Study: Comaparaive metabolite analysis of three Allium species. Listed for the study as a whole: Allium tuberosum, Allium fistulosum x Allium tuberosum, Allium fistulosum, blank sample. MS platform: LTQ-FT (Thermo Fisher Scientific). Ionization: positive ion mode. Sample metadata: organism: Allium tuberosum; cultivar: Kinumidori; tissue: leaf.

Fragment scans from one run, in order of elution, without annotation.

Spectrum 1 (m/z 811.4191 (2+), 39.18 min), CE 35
666.0899=0.11
680.1319=0.50
681.0795=0.07
722.6349=0.15
736.6287=1.00
737.5444=0.16
787.8347=0.09
788.5378=0.12
793.1375=0.07
801.7258=0.06
1065.5396=0.08
1164.5002=0.15
1165.5404=0.12
1221.6101=0.07

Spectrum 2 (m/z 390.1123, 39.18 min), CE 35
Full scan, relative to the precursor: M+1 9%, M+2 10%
308.2133=1.00
312.2703=0.29
321.9513=0.40
334.0515=0.30
341.3810=0.31
343.1151=0.24
344.0573=0.33
359.0923=0.22
362.3789=0.24
366.6821=0.21
371.3948=0.83
372.2816=0.60
376.1242=0.54
381.3386=0.20

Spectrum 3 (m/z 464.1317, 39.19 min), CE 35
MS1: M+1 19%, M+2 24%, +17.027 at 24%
195.1332=0.34
209.2024=0.51
211.0019=0.47
266.3133=0.32
323.2593=0.25
371.7303=0.25
378.9184=0.26
393.0193=0.29
406.2372=0.24
407.9619=0.27
421.2323=0.24
445.3228=0.39
446.2711=1.00
448.8460=0.52

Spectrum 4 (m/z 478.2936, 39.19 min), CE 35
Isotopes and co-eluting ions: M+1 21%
337.2804=1.00
460.1212=0.04

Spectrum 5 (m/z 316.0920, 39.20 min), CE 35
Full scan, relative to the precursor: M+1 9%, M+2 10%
195.1392=0.06
207.1468=0.07
224.0710=0.20
255.2322=0.05
259.2519=0.08
260.9841=0.54
270.2984=0.06
274.2223=0.16
275.0247=0.21
279.1936=0.05
280.2368=0.15
298.0307=1.00
308.0639=0.06
308.7444=0.09

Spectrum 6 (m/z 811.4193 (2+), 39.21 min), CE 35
666.0168=0.09
680.0616=0.46
681.0257=0.10
722.3841=0.06
723.0831=0.09
736.6151=1.00
737.4987=0.21
787.8901=0.07
788.4918=0.13
793.2579=0.07
1065.5872=0.08
1164.5228=0.14
1165.5620=0.09
1221.6001=0.07

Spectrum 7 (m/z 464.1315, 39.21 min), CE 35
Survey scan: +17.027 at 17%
193.1136=0.34
207.9035=0.20
209.1663=0.39
401.4038=0.22
417.2607=0.33
418.3625=0.44
420.2988=0.21
421.1348=0.24
422.7701=0.28
428.0235=0.25
432.0630=0.28
445.4579=0.77
446.2370=1.00
448.9617=0.48

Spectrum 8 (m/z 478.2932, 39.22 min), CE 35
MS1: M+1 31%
337.2806=1.00
460.2232=0.03

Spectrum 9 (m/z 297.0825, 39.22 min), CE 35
281.0873=1.00

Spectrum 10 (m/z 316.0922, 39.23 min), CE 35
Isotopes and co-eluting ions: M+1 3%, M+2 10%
133.0921=0.15
145.1791=0.07
151.1413=0.16
230.2727=0.07
250.9964=0.09
254.8870=0.07
261.1111=0.46
271.1883=0.08
284.1447=0.08
288.2790=0.14
294.9170=0.07
297.0209=0.09
298.1300=1.00
307.2968=0.14

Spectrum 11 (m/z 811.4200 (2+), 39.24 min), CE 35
665.8300=0.08
666.5697=0.06
680.0753=0.48
681.0179=0.09
722.6295=0.11
736.5809=1.00
737.5683=0.15
788.1207=0.18
793.1970=0.09
801.7585=0.08
1065.4985=0.06
1164.5725=0.17
1165.5868=0.09
1221.5853=0.06

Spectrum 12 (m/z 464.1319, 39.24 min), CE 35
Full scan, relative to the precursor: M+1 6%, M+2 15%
193.1780=0.18
194.0255=0.17
194.9955=0.42
209.0612=0.45
211.0027=0.25
211.8930=0.15
257.2636=0.13
421.0569=0.26
443.0536=0.12
445.2994=1.00
446.4245=0.81
448.1073=0.28
448.9891=0.28
454.8801=0.16

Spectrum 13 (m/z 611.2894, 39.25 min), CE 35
195.1266=0.13
366.2281=0.12
368.2642=0.07
369.1807=0.08
397.2358=0.43
398.2703=1.00
399.2549=0.13
436.2601=0.06
437.1776=0.13
448.2100=0.37
449.2150=0.93
450.2585=0.20
578.3053=0.28
579.2599=0.09

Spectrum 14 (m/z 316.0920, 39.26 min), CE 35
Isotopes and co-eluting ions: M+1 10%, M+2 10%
223.2173=0.20
260.8645=0.72
273.0059=0.26
280.3317=0.09
286.9194=0.20
288.0926=0.12
292.9642=0.13
297.0710=0.17
298.1243=1.00
299.1810=0.17
301.1287=0.10
306.3143=0.10
308.3190=0.09
311.1741=0.10

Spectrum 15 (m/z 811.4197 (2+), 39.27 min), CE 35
665.7834=0.07
666.5827=0.07
680.1278=0.47
681.0955=0.08
722.6267=0.11
728.1378=0.07
736.6027=1.00
737.5448=0.16
788.1189=0.19
801.6235=0.07
1065.4934=0.07
1164.5635=0.16
1165.5952=0.10
1221.5841=0.07

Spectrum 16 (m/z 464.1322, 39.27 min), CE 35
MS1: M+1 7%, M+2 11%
194.0904=0.36
195.0578=0.51
209.0531=0.40
281.3029=0.37
323.9014=0.63
409.0440=0.16
414.3450=0.19
422.8032=0.55
427.4012=0.27
428.3280=0.15
439.0572=0.15
445.1974=1.00
446.2423=0.70
447.3963=0.16

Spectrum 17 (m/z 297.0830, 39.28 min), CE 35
281.0543=1.00

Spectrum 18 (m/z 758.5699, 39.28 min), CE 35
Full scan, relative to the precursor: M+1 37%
427.1236=0.14
428.0024=0.10
429.1509=0.14
441.9327=0.32
442.8555=0.13
444.0226=0.41
496.4032=0.08
502.0341=0.10
503.0344=0.12
516.0180=0.46
517.1642=0.37
518.0432=1.00
646.0453=0.07
739.9694=0.46

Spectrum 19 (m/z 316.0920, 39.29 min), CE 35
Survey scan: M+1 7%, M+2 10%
132.9403=0.08
151.0602=0.11
223.0909=0.09
255.2399=0.09
261.0869=0.30
270.1313=0.08
272.8125=0.10
274.1355=0.13
275.0571=0.10
278.8341=0.08
280.2455=0.10
288.2163=0.19
298.1180=1.00
307.2904=0.17

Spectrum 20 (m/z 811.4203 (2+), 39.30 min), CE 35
666.0963=0.13
680.1301=0.52
681.0810=0.09
722.3979=0.08
723.1663=0.09
736.5989=1.00
737.5879=0.20
788.1514=0.21
793.1754=0.09
801.7568=0.07
1065.5225=0.08
1164.5566=0.17
1165.5785=0.08
1221.6243=0.06

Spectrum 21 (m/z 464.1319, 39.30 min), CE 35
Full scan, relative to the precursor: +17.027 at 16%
194.1168=0.15
195.0369=0.24
209.0873=0.11
210.2172=0.14
282.2894=0.13
385.8671=0.11
386.8822=0.25
418.5043=0.28
422.6537=0.29
431.8674=0.12
440.9809=0.16
445.3873=1.00
446.2480=0.56
448.9715=0.33

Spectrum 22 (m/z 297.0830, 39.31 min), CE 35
281.0501=1.00

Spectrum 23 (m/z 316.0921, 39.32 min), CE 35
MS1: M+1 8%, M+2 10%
133.0345=0.09
151.0697=0.06
217.9151=0.06
223.2047=0.08
224.1546=0.13
251.0147=0.07
261.0113=0.28
273.1376=0.13
274.1701=0.11
275.0212=0.08
288.1250=0.10
297.3677=0.28
298.2405=1.00
308.2547=0.07

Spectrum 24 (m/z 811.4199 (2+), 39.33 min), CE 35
666.0825=0.13
680.1248=0.55
681.0919=0.08
722.6371=0.16
736.5723=1.00
737.4979=0.20
787.8513=0.12
788.5914=0.11
793.1022=0.07
801.8088=0.07
1065.4788=0.07
1164.5757=0.16
1165.5994=0.10
1221.5698=0.06

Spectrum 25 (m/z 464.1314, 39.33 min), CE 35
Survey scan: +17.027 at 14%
195.1573=0.19
209.0461=0.24
281.2565=0.11
289.7729=0.14
295.2811=0.22
364.1867=0.17
408.8723=0.20
413.1637=0.14
426.2029=0.13
440.3497=0.15
445.4246=1.00
446.2506=0.43
449.0590=0.50
456.4570=0.11

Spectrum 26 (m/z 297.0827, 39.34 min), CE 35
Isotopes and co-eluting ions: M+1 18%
281.0304=1.00

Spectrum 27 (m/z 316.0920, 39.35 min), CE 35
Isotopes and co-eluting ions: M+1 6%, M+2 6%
133.1708=0.08
151.1837=0.06
218.2077=0.06
224.1577=0.10
260.9719=0.34
272.2199=0.09
273.1631=0.14
274.9767=0.06
280.2811=0.17
284.1967=0.11
285.1872=0.07
298.2711=1.00
306.9648=0.09
308.1267=0.23

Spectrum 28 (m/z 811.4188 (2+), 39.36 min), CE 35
665.8434=0.18
666.5064=0.13
679.8544=0.53
680.6300=0.54
722.6658=0.22
736.3016=0.99
736.9308=1.00
737.5580=0.32
788.1507=0.32
793.3024=0.16
801.6269=0.13
1065.4990=0.14
1164.5737=0.31
1165.5974=0.18

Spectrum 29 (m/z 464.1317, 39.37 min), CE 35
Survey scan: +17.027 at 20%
194.9890=0.57
295.3564=0.43
358.1802=0.30
365.2173=0.27
376.7125=0.23
401.3388=0.20
404.2418=0.26
408.4633=0.23
418.1873=0.28
422.8153=0.47
436.1537=0.24
445.2865=0.57
446.3559=1.00
448.8652=0.75

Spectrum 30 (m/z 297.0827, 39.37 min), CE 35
281.0791=1.00
